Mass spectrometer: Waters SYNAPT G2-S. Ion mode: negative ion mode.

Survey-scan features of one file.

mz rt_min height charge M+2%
446.904 0.51 3.1e2 - -
306.918 0.62 3.9e2 - -
145.062 0.70 1.6e3 - -
119.035 0.85 1.7e3 - -
127.051 0.85 1.5e3 - -
353.070 0.85 1.5e3 - -
115.004 0.85 1.4e3 - -
141.020 0.85 8.1e2 - -
146.046 0.85 4.8e2 - -
206.959 0.85 4.1e2 - -
112.937 0.91 7.7e2 - -
202.071 0.91 7.5e2 - -
326.943 0.91 4.6e2 - -
151.886 0.99 9.6e2 - -
253.918 0.99 9.6e2 - -
194.048 0.99 8.3e2 - -
168.889 0.99 6.7e2 - -
152.895 0.99 5.3e2 - -
363.016 0.99 3.7e2 - -
354.931 1.04 1.6e3 - -
213.001 1.04 1.2e3 - -
353.994 1.04 1.2e3 - -
199.941 1.04 9.7e2 - -
228.939 1.04 8.8e2 - -
315.070 1.04 8.5e2 - -
370.905 1.04 8.4e2 - -
270.959 1.04 5.6e2 - -
409.043 1.04 4.7e2 - -
279.907 1.04 2.5e2 - -
108.020 1.10 1.0e3 - -
280.989 1.10 1.0e3 - -
284.990 1.10 9.7e2 - -
270.108 1.10 8.4e2 - -
248.968 1.10 7.9e2 - -
160.061 1.10 7.8e2 - -
463.986 1.10 7.7e2 - -
292.957 1.10 7.5e2 - -
310.100 1.10 7.1e2 - -
253.082 1.10 6.6e2 - -
180.912 1.10 6.2e2 - -
188.092 1.10 3.9e2 - -
289.934 1.10 3.8e2 - -
359.097 1.18 1.4e3 - -
224.988 1.18 9.4e2 - -
485.084 1.18 5.9e2 - -
552.094 1.18 3.0e2 - -
157.014 1.24 9.6e2 - -
421.006 1.24 6.8e2 - -
458.039 1.24 5.9e2 - -
354.024 1.24 5.2e2 - -
187.024 1.24 4.8e2 - -
418.108 1.32 1.3e3 - -
291.016 1.32 7.6e2 - -
394.134 1.32 4.8e2 - -
174.077 1.32 4.0e2 - -
327.084 1.32 3.9e2 - -
267.095 1.38 1.3e3 - -
289.055 1.38 1.1e3 - -
123.008 1.38 8.1e2 - -
323.037 1.38 7.8e2 - -
284.087 1.38 7.7e2 - -
406.073 1.38 5.4e2 - -
186.929 1.38 5.3e2 - -
166.050 1.38 3.0e2 - -
101.940 1.38 2.3e2 - -
382.029 1.45 1.6e3 - -
444.026 1.45 1.0e3 - -
152.071 1.45 8.4e2 - -
250.038 1.45 6.6e2 - -
190.011 1.45 5.8e2 - -
286.982 1.45 5.6e2 - -
121.029 1.45 3.0e2 - -
232.975 1.51 1.4e3 - -
108.045 1.51 1.3e3 - -
365.046 1.51 1.2e3 - -
103.040 1.51 1.2e3 - -
210.038 1.51 7.6e2 - -
122.061 1.51 5.9e2 - -
503.065 1.51 5.0e2 - -
135.030 1.51 4.6e2 - -
289.085 1.51 4.5e2 - -
265.030 1.57 1.1e3 - -
174.955 1.57 8.0e2 - -
445.092 1.57 4.3e2 - -
143.035 1.65 1.5e3 - -
451.104 1.65 1.2e3 - -
298.039 1.65 7.2e2 - -
439.013 1.65 6.7e2 - -
397.073 1.65 2.3e2 - -
423.074 1.71 7.5e2 - -
246.043 1.71 7.0e2 - -
299.075 1.71 6.0e2 - -
152.035 1.79 1.2e3 - -
111.045 1.79 1.2e3 - -
285.059 1.84 1.5e3 - -
377.107 1.84 1.2e3 - -
216.032 1.84 1.2e3 - -
213.040 1.84 9.1e2 - -
234.991 1.93 1.6e3 - -
231.087 1.93 1.6e3 - -
